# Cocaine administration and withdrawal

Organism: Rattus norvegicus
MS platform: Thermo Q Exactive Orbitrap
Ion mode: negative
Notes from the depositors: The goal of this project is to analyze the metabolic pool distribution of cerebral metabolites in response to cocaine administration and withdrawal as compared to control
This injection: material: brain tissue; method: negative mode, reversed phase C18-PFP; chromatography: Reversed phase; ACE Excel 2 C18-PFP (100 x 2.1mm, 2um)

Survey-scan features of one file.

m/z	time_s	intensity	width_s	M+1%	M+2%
423.3	334	1.1e4	5	-	-
605.3	334	9.3e3	3	57	-
930.6	334	9.1e3	2	-	-
706.5	334	9.1e3	2	-	-
596.0	334	8.2e3	2	-	-
583.4	334	7.7e3	2	-	-
777.5	334	7.2e3	7	68	-
517.5	335	3.7e4	7	-	-
667.5	335	3.0e4	2	-	-
898.8	335	3.0e4	3	-	-
663.7	335	2.7e4	7	-	-
764.6	335	2.1e4	2	-	-
953.0	335	2.0e4	2	61	-
335.4	335	1.7e4	4	-	-
448.4	335	1.6e4	3	-	-
721.5	335	1.5e4	4	-	-
241.2	335	1.3e4	4	-	-
461.4	335	1.2e4	2	-	-
683.6	335	9.1e3	4	-	-
989.7	335	7.8e3	5	-	-
425.3	335	5.7e3	3	-	-
664.7	335	3.5e4	2	-	-
351.3	335	3.3e4	2	-	-
904.0	335	2.3e4	6	-	-
919.7	335	1.9e4	2	-	-
672.6	335	1.9e4	7	-	-
827.6	335	1.8e4	3	-	-
113.0	335	1.6e4	5	-	-
731.6	335	1.5e4	5	-	-
681.5	335	1.4e4	4	-	-
369.4	335	1.4e4	3	-	-
978.2	335	1.3e4	5	-	-
498.6	335	1.3e4	3	-	-
732.6	335	1.3e4	4	62	-
410.4	335	1.2e4	2	-	-
95.0	335	1.1e4	9	-	-
449.4	335	1.1e4	4	-	-
562.4	335	9.9e3	4	-	-
581.8	335	8.9e3	4	-	-
388.4	335	8.8e3	4	-	-
737.6	335	8.5e3	4	-	-
970.6	335	7.1e3	5	-	-
434.3	335	6.7e3	4	-	-
979.0	335	3.9e4	5	-	-
861.3	335	3.4e4	2	-	-
847.1	335	3.3e4	3	-	-
416.4	335	3.1e4	2	-	-
847.7	335	2.9e4	3	-	-
692.5	335	2.4e4	2	58	-
871.8	335	2.4e4	2	-	-
993.5	335	2.1e4	2	39	-
934.5	335	2.0e4	4	-	-
910.8	335	1.9e4	4	-	-
955.3	335	1.9e4	3	-	-
974.7	335	1.6e4	3	49	-
301.3	335	1.6e4	5	-	-
631.6	335	1.5e4	3	-	-
323.0	335	1.5e4	3	-	-
521.6	335	1.3e4	4	-	-
763.5	335	1.3e4	2	-	-
772.9	335	1.2e4	3	-	-
722.5	335	1.2e4	6	-	-
165.1	335	1.1e4	2	-	-
573.3	335	8.0e3	2	-	-
179.0	335	7.2e3	4	-	-
428.5	335	6.7e3	2	-	-
600.7	336	3.9e4	4	-	-
618.3	336	2.2e4	4	-	-
227.2	336	1.9e4	6	-	-
824.9	336	1.8e4	4	-	-
624.9	336	1.6e4	2	-	-
585.8	336	1.3e4	3	-	-
819.1	336	1.3e4	2	-	-
671.6	336	1.1e4	3	-	-
627.5	336	1.0e4	4	-	-
684.7	336	9.2e3	7	-	-
854.5	336	8.5e3	6	-	-
947.3	336	8.5e3	7	-	-
376.4	336	6.0e3	6	-	-
221.3	336	5.8e3	6	-	-
381.0	336	3.7e4	3	-	-
789.9	336	2.6e4	2	-	-
367.3	336	2.4e4	3	-	-
685.7	336	2.4e4	2	-	-
824.4	336	2.2e4	4	84	-
906.2	336	1.9e4	4	-	-
826.3	336	1.9e4	4	-	-
965.9	336	1.8e4	6	37	-
395.1	336	1.7e4	2	-	-
774.6	336	1.6e4	5	-	-
964.0	336	1.5e4	2	-	-
845.9	336	1.5e4	2	-	-
424.4	336	1.5e4	2	-	-
791.7	336	1.4e4	4	-	-
668.6	336	1.3e4	2	-	-
314.9	336	9.8e3	2	-	-
581.5	336	9.2e3	3	-	-
702.5	336	8.0e3	5	-	-
711.2	336	5.7e3	4	-	-
729.8	337	3.5e4	3	54	-
956.5	337	3.4e4	4	-	-
629.9	337	2.5e4	2	-	-
891.6	337	2.5e4	3	-	-
958.3	337	2.5e4	3	-	-
904.4	337	2.4e4	9	-	-
606.8	337	2.2e4	2	-	-
686.8	337	2.2e4	2	-	-
326.3	337	2.0e4	2	-	-
506.5	337	1.8e4	6	-	-
185.1	337	1.7e4	4	-	-
911.5	337	1.6e4	6	-	-
475.4	337	1.5e4	4	-	-
690.2	337	1.5e4	4	-	-
639.0	337	1.5e4	3	-	-
337.3	337	1.4e4	3	-	-
746.5	337	1.3e4	3	-	-
820.1	337	1.3e4	2	-	-
807.3	337	1.2e4	2	-	-
865.0	337	1.2e4	2	-	-
747.6	337	1.1e4	5	-	-
893.2	337	1.1e4	4	-	-
799.8	337	1.1e4	5	-	-
613.3	337	1.0e4	3	-	-
507.8	337	1.0e4	3	-	-
969.1	337	8.3e3	3	-	-
776.4	337	8.1e3	4	-	-
276.4	337	7.5e3	3	-	-
522.5	337	6.4e3	10	-	-
931.3	337	3.2e4	2	-	-
629.4	337	3.2e4	2	-	-
728.9	337	3.1e4	3	-	-
632.3	337	3.0e4	4	-	-
249.2	337	2.8e4	2	-	-
510.6	337	2.6e4	2	-	-
493.5	337	2.4e4	2	-	-
564.7	337	2.4e4	3	-	-
578.2	337	2.3e4	2	38	-
948.4	337	2.2e4	4	-	-
452.4	337	2.0e4	2	-	-
690.9	337	1.9e4	5	-	-
628.6	337	1.7e4	2	-	-
393.5	337	1.7e4	5	-	-
383.3	337	1.5e4	2	-	-
481.4	337	1.4e4	6	-	-
373.4	337	1.4e4	2	-	-
523.3	337	1.3e4	5	-	-
231.2	337	1.3e4	2	-	-
357.0	337	1.3e4	3	-	-
800.6	337	1.2e4	5	62	-
700.8	337	1.1e4	5	-	-
536.2	337	1.0e4	2	-	-
870.8	337	1.0e4	3	-	-
794.6	337	9.2e3	3	-	-
487.5	337	8.9e3	5	-	-
788.2	337	8.7e3	5	-	-
963.0	337	8.4e3	3	-	-
177.1	337	8.3e3	2	-	-
682.1	337	7.2e3	4	-	-
497.2	337	7.0e3	2	-	-
488.8	337	6.3e3	4	-	-
463.4	337	5.9e3	4	-	-
720.6	337	5.7e3	2	-	-
959.5	337	2.9e4	5	-	-
943.0	337	1.9e4	5	-	-
946.1	337	1.8e4	2	-	-
806.7	337	1.8e4	4	-	-
743.5	337	1.6e4	2	-	-
790.7	337	1.5e4	6	-	-
923.2	337	1.4e4	8	-	-
937.5	337	1.3e4	3	-	-
343.3	337	1.1e4	7	-	-
396.4	337	9.4e3	6	-	-
775.8	337	9.1e3	4	-	-
280.4	337	8.4e3	4	-	-
495.3	337	7.8e3	3	-	-
713.5	337	7.6e3	6	-	-
439.3	337	7.1e3	2	-	-
584.5	337	7.1e3	6	-	-
471.4	337	6.9e3	4	-	-
586.7	337	6.7e3	3	-	-
429.2	337	6.4e3	11	-	-
592.1	338	2.7e4	3	58	-
925.2	338	1.3e4	7	-	-
909.6	338	1.2e4	2	-	-
460.4	338	1.1e4	2	-	-
907.8	338	8.4e3	3	-	-
384.5	338	7.8e3	3	-	-
462.4	338	6.2e3	4	-	-
591.8	338	3.2e4	3	49	-
797.9	338	3.1e4	6	-	-
577.8	338	2.5e4	3	-	-
673.6	338	1.9e4	4	-	-
995.6	338	1.1e4	8	-	-
818.8	338	9.4e3	2	-	-
225.2	338	9.4e3	3	-	-
254.5	338	8.3e3	6	-	-
263.3	338	7.3e3	5	-	-
389.4	338	7.0e3	3	-	-
819.8	339	1.7e4	5	-	-
864.2	339	1.5e4	5	-	-
